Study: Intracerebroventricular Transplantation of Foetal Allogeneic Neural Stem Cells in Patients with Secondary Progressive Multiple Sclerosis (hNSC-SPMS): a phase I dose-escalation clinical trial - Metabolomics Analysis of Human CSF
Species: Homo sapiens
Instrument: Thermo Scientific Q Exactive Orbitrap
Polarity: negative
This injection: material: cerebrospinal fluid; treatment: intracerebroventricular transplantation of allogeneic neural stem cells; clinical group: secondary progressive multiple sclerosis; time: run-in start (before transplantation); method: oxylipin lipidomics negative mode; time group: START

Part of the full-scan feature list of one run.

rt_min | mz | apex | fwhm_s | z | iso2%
2.18 | 281.9684 | 5.6e4 | 8 | - | -
2.18 | 255.1240 | 3.4e4 | 28 | - | -
2.18 | 307.9682 | 3.3e4 | 6 | - | -
2.18 | 313.1293 | 2.1e4 | 25 | - | -
2.19 | 225.1129 | 3.4e4 | 25 | - | -
2.19 | 349.9171 | 2.7e4 | 5 | - | -
2.19 | 267.1239 | 2.1e4 | 10 | - | -
2.19 | 357.1557 | 2.1e4 | 10 | - | -
2.19 | 189.0162 | 9.3e4 | 4 | - | -
2.19 | 250.9873 | 8.9e4 | 3 | - | -
2.19 | 233.0429 | 2.9e4 | 2 | - | -
2.19 | 168.9885 | 2.6e4 | 23 | - | -
2.19 | 329.1608 | 2.4e4 | 30 | - | -
2.19 | 220.9544 | 2.4e4 | 3 | - | -
2.20 | 137.0233 | 3.4e4 | 102 | - | -
2.20 | 312.0913 | 2.4e4 | 2 | - | -
2.20 | 327.1449 | 2.3e4 | 17 | - | -
2.21 | 407.2076 | 4.7e4 | 2 | - | -
2.21 | 422.0709 | 3.0e4 | 2 | - | -
2.21 | 213.1129 | 5.1e4 | 23 | - | -
2.21 | 185.0995 | 3.3e4 | 2 | - | -
2.21 | 299.1501 | 3.2e4 | 25 | - | -
2.22 | 348.0336 | 2.1e4 | 2 | - | -
2.23 | 211.0973 | 3.4e4 | 20 | - | -
2.23 | 311.1500 | 2.3e4 | 18 | - | -
2.24 | 283.1189 | 2.6e4 | 22 | - | -
2.25 | 730.1795 | 5.6e4 | 145 | - | -
2.25 | 282.1325 | 3.2e4 | 3 | - | -
2.25 | 197.1176 | 2.8e4 | 49 | - | -
2.25 | 539.2499 | 1.2e5 | 3 | 1 | -
2.25 | 291.0160 | 8.8e4 | 2 | - | -
2.25 | 135.0440 | 6.6e4 | 145 | - | -
2.25 | 309.0139 | 4.2e4 | 3 | - | -
2.25 | 168.0293 | 3.8e4 | 3 | - | -
2.25 | 500.0902 | 3.8e4 | 85 | - | -
2.25 | 365.9037 | 3.1e4 | 3 | - | -
2.25 | 411.9495 | 2.7e4 | 2 | - | -
2.25 | 331.0709 | 2.6e4 | 2 | - | -
2.25 | 391.0730 | 2.6e4 | 99 | - | -
2.25 | 313.1660 | 2.3e4 | 32 | - | -
2.25 | 171.9460 | 2.0e4 | 63 | - | -
2.26 | 277.0157 | 1.8e5 | 3 | - | -
2.26 | 242.0376 | 1.8e5 | 3 | - | -
2.26 | 656.1603 | 1.8e5 | 183 | - | -
2.26 | 226.0064 | 1.7e5 | 3 | - | -
2.26 | 535.9966 | 1.6e5 | 2 | 1 | 24
2.26 | 329.9272 | 1.5e5 | 3 | 1 | 42
2.26 | 243.0356 | 1.4e5 | 3 | - | -
2.26 | 339.9558 | 1.4e5 | 3 | - | -
2.26 | 227.0041 | 1.3e5 | 2 | - | -
2.26 | 287.0446 | 1.2e5 | 3 | - | -
2.26 | 279.0127 | 8.5e4 | 2 | - | -
2.26 | 551.1480 | 4.6e4 | 90 | 1 | -
2.26 | 285.0034 | 4.0e4 | 2 | - | -
2.26 | 459.9990 | 3.9e4 | 3 | - | -
2.26 | 521.0826 | 3.7e4 | 84 | - | -
2.26 | 298.9541 | 3.5e4 | 2 | - | -
2.26 | 324.9915 | 3.4e4 | 3 | - | -
2.26 | 331.0089 | 3.3e4 | 2 | - | -
2.26 | 283.0864 | 3.2e4 | 2 | - | -
2.26 | 342.9642 | 3.1e4 | 2 | - | -
2.26 | 333.9332 | 3.1e4 | 2 | - | -
2.26 | 357.9240 | 2.9e4 | 40 | - | -
2.26 | 507.9595 | 2.8e4 | 2 | - | -
2.26 | 188.1002 | 2.8e4 | 15 | - | -
2.26 | 267.9289 | 2.6e4 | 72 | - | -
2.26 | 204.9660 | 2.5e4 | 85 | - | -
2.26 | 367.9008 | 2.4e4 | 2 | - | -
2.26 | 278.0145 | 2.3e4 | 2 | - | -
2.26 | 343.9619 | 1.1e5 | 3 | - | -
2.26 | 311.0027 | 7.1e4 | 3 | - | -
2.26 | 340.9646 | 6.5e4 | 3 | - | -
2.26 | 296.9588 | 6.4e4 | 3 | - | -
2.26 | 485.9777 | 6.2e4 | 3 | - | -
2.26 | 168.1021 | 4.4e4 | 117 | - | -
2.26 | 297.9562 | 3.9e4 | 2 | - | -
2.26 | 216.1238 | 3.5e4 | 145 | - | -
2.26 | 145.9297 | 3.4e4 | 37 | - | -
2.26 | 584.1384 | 2.9e4 | 104 | - | -
2.26 | 344.9604 | 2.7e4 | 2 | - | -
2.26 | 269.1396 | 2.5e4 | 29 | - | -
2.26 | 167.0704 | 2.3e4 | 49 | - | -
2.26 | 232.9883 | 2.2e4 | 63 | - | -
2.26 | 323.9616 | 2.1e4 | 1 | - | -
2.27 | 223.3747 | 6.1e4 | 3 | - | -
2.27 | 257.1032 | 4.7e4 | 19 | - | -
2.27 | 297.2436 | 2.7e4 | 97 | - | -
2.27 | 194.0486 | 2.3e4 | 80 | - | -
2.27 | 145.9661 | 2.2e4 | 3 | - | -
2.27 | 127.0752 | 2.2e4 | 42 | - | -
2.27 | 179.9355 | 2.2e4 | 13 | - | -
2.27 | 647.1289 | 2.2e4 | 86 | - | -
2.27 | 199.0218 | 2.1e4 | 22 | - | -
2.28 | 245.9467 | 3.7e4 | 71 | - | -
2.28 | 150.0009 | 3.6e4 | 4 | - | -
2.29 | 239.0899 | 4.1e4 | 13 | - | -
2.29 | 409.2230 | 2.9e4 | 2 | - | -
2.30 | 171.1018 | 2.8e5 | 16 | 1 | -
2.30 | 153.0911 | 4.1e4 | 15 | - | -
2.30 | 743.1400 | 3.7e4 | 102 | - | -
